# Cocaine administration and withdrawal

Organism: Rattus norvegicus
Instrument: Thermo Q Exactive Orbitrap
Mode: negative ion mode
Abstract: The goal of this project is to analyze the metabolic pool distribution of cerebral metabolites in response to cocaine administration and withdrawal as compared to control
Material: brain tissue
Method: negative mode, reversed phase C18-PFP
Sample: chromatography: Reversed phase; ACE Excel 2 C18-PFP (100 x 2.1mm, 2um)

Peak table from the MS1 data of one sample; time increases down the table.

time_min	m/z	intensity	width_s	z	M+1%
1.55	719.3	6.8e3	3	-	-
1.56	591.2	2.5e4	3	1	37
1.56	229.1	2.3e4	2	-	-
1.56	393.1	1.4e4	3	-	-
1.56	264.1	7.6e3	2	-	-
1.57	761.0	3.9e4	1	1	42
1.57	372.1	3.4e4	2	1	27
1.57	753.1	2.3e4	2	-	-
1.57	664.0	1.5e4	2	1	34
1.57	402.2	7.4e3	2	-	-
1.57	634.1	6.5e3	3	1	25
1.57	219.1	6.2e3	3	-	-
1.57	656.1	6.0e3	1	-	-
1.57	645.0	5.8e3	4	1	56
1.58	369.1	2.1e4	2	1	23
1.58	945.9	1.5e4	3	1	43
1.58	409.2	1.2e4	2	-	-
1.58	434.2	6.3e3	8	-	-
1.58	170.0	2.4e4	2	-	-
1.58	259.2	1.9e4	2	1	22
1.58	809.1	1.1e4	2	-	-
1.59	900.9	4.0e4	2	1	43
1.59	694.9	2.2e4	2	1	49
1.59	768.9	2.0e4	2	1	35
1.59	977.7	1.7e4	4	1	72
1.59	316.2	1.6e4	2	-	-
1.59	435.2	1.5e4	4	-	-
1.59	330.2	1.3e4	2	-	-
1.59	617.9	1.2e4	2	-	-
1.59	288.2	1.1e4	2	1	21
1.59	895.9	1.1e4	2	1	35
1.59	150.0	7.4e3	2	-	-
1.59	587.1	7.2e3	2	1	46
1.59	977.0	6.4e3	4	-	-
1.59	481.1	5.9e3	4	-	-
1.60	134.1	9.2e3	2	-	-
1.60	240.1	8.0e3	2	-	-
1.60	666.1	7.0e3	4	1	43
1.60	315.3	7.0e3	2	-	-
1.60	295.1	6.5e3	2	-	-
1.60	663.1	5.9e3	3	-	-
1.61	228.0	4.2e4	2	1	18
1.61	383.2	2.4e4	2	-	-
1.61	540.2	7.7e3	2	1	29
1.61	256.2	7.4e3	3	-	-
1.61	452.2	5.9e3	9	-	-
1.61	251.1	4.6e4	2	-	-
1.61	393.1	1.5e4	2	-	-
1.61	876.4	8.5e3	3	1	42
1.62	419.2	1.3e4	2	-	-
1.62	162.0	1.1e4	2	-	-
1.62	245.1	1.1e4	2	-	-
1.62	436.2	9.6e3	4	-	-
1.62	325.1	6.0e3	2	-	-
1.63	542.3	1.6e4	2	1	33
1.63	291.1	1.4e4	2	1	19
1.63	137.0	1.2e4	4	-	-
1.63	590.1	1.2e4	3	-	-
1.64	344.0	4.7e4	2	1	25
1.64	619.1	1.5e4	2	1	53
1.64	677.3	8.0e3	2	-	-
1.64	287.2	6.4e3	1	-	-
1.64	442.2	6.1e3	2	-	-
1.64	429.2	6.0e3	2	-	-
1.64	152.1	6.0e3	2	-	-
1.64	316.1	2.6e4	2	1	28
1.64	192.1	2.1e4	2	-	-
1.64	164.1	1.9e4	2	-	-
1.64	650.3	1.6e4	2	1	55
1.64	485.0	8.8e3	3	1	40
1.64	300.2	6.5e3	3	-	-
1.65	437.2	4.4e4	2	1	17
1.66	955.3	1.4e4	2	1	61
1.66	242.1	1.1e4	2	-	-
1.66	269.0	9.3e3	1	-	-
1.66	464.1	8.4e3	2	-	-
1.66	466.2	7.4e3	4	-	-
1.66	247.1	6.6e3	2	-	-
1.67	475.2	1.9e4	2	1	26
1.67	266.1	1.5e4	2	-	-
1.67	175.1	1.1e4	3	-	-
1.67	174.1	5.9e3	5	-	-
1.68	176.1	4.3e4	6	1	18
1.68	400.2	4.1e4	2	1	20
1.68	160.0	3.4e4	2	-	-
1.68	259.1	1.9e4	2	1	18
1.68	635.2	9.7e3	3	1	50
1.68	227.1	8.9e3	2	-	-
1.68	384.2	7.1e3	4	-	-
1.68	293.2	6.5e3	2	-	-
1.68	460.3	5.8e3	2	-	-
1.68	738.9	2.0e4	1	-	-
1.68	488.2	2.0e4	4	1	50
1.68	395.1	1.7e4	2	-	-
1.68	229.2	1.3e4	3	-	-
1.68	761.3	1.2e4	1	1	34
1.68	207.0	7.4e3	2	-	-
1.68	467.1	7.1e3	2	1	46
1.68	858.0	6.5e3	2	-	-
1.68	263.1	6.4e3	2	-	-
1.69	314.1	2.7e4	3	1	24
1.69	244.1	8.3e3	2	-	-
1.69	608.0	8.1e3	2	1	38
1.69	763.9	8.1e3	2	1	32
1.69	328.1	5.8e3	2	-	-
1.70	194.1	4.0e4	2	1	20
1.70	477.0	2.5e4	1	1	33
1.70	331.1	2.2e4	2	1	19
1.70	274.1	1.2e4	2	-	-
1.70	257.1	1.1e4	2	-	-
1.70	495.9	1.0e4	2	-	-
1.70	375.2	9.0e3	2	1	30
1.70	553.1	6.9e3	4	1	40
1.70	125.0	6.9e3	3	-	-
1.71	281.2	1.2e4	3	-	-
1.71	447.2	9.7e3	2	-	-
1.71	454.3	7.7e3	3	-	-
1.71	545.2	6.4e3	2	-	-
1.71	876.2	5.8e3	3	-	-
1.71	497.0	5.8e3	2	-	-
1.72	854.2	3.7e4	2	1	45
1.72	499.2	3.2e4	2	1	25
1.72	258.2	2.3e4	2	-	-
1.72	453.3	1.0e4	3	-	-
1.72	336.1	8.2e3	3	-	-
1.72	345.1	6.1e3	2	-	-
1.72	288.1	4.3e4	2	1	12
1.72	400.1	2.9e4	2	-	-
1.72	251.2	6.0e3	2	-	-
1.73	362.2	4.7e4	2	1	22
1.73	256.2	1.7e4	2	-	-
1.73	469.3	1.2e4	2	1	30
1.73	383.2	9.0e3	2	-	-
1.73	549.2	7.0e3	2	-	-
1.74	396.2	6.3e3	2	-	-
1.75	692.2	9.5e3	6	1	53
1.75	160.0	8.1e3	2	-	-
1.75	365.1	8.0e3	2	-	-
1.75	559.0	6.8e3	3	-	-
1.75	683.2	6.7e3	3	-	-
1.75	536.1	6.6e3	2	-	-
1.75	696.3	6.1e3	4	-	-
1.75	557.2	5.9e3	2	-	-
1.75	694.0	7.0e3	2	1	49
1.75	547.1	6.0e3	6	-	-
1.76	313.1	2.6e4	2	-	-
1.76	542.0	7.9e3	2	-	-
1.76	560.1	7.7e3	3	-	-
1.76	220.1	7.7e3	2	-	-
1.76	561.1	6.0e3	3	-	-
1.76	544.0	5.8e3	2	-	-
1.77	206.1	2.0e4	2	-	-
1.77	684.0	1.5e4	5	1	50
1.77	352.2	8.1e3	3	-	-
1.78	738.9	2.8e4	2	1	27
1.78	130.1	2.3e4	2	-	-
1.78	661.2	1.7e4	3	-	-
1.78	977.0	1.7e4	2	1	44
1.78	458.3	1.2e4	2	1	28
1.78	467.0	1.1e4	2	-	-
1.78	390.1	1.1e4	3	-	-
1.78	761.2	7.5e3	2	-	-
1.78	355.2	7.2e3	2	-	-
1.78	534.1	6.0e3	4	-	-
1.78	686.3	5.9e3	4	1	46
1.78	190.1	3.8e4	2	1	12
1.78	661.6	2.5e4	2	1	62
1.78	900.0	1.7e4	3	1	68
1.78	684.3	1.5e4	2	1	49
1.78	609.3	1.2e4	3	1	39
1.78	522.1	1.1e4	3	-	-
1.78	593.3	9.7e3	3	1	43
1.78	551.1	8.5e3	3	-	-
1.78	228.1	6.5e3	3	-	-
1.79	607.2	3.0e4	3	1	33
1.79	531.3	8.1e3	2	-	-
1.80	281.1	4.1e4	2	1	12
1.80	971.1	6.8e3	3	-	-
1.81	781.0	7.0e3	3	-	-
1.81	243.1	4.2e4	2	1	15
1.81	153.1	1.9e4	2	1	11
1.81	265.2	1.3e4	2	-	-
1.81	187.1	9.3e3	2	-	-
1.81	489.1	9.2e3	2	1	38
1.81	636.9	6.3e3	2	-	-
1.82	189.1	6.8e3	2	-	-
1.83	239.9	1.4e4	2	-	-
1.83	443.3	9.2e3	2	1	42
1.84	364.2	3.5e4	2	1	19
1.84	341.0	2.0e4	2	1	20
1.84	436.3	1.4e4	3	-	-
1.84	386.2	1.4e4	2	-	-
1.84	304.1	1.4e4	2	-	-
1.84	270.0	1.4e4	2	-	-
1.84	541.2	1.2e4	2	-	-
1.84	617.3	6.1e3	4	-	-
1.85	319.1	8.1e3	3	-	-
1.85	374.2	7.6e3	3	-	-
1.85	286.1	6.4e3	2	-	-
1.86	272.1	4.4e4	2	1	13
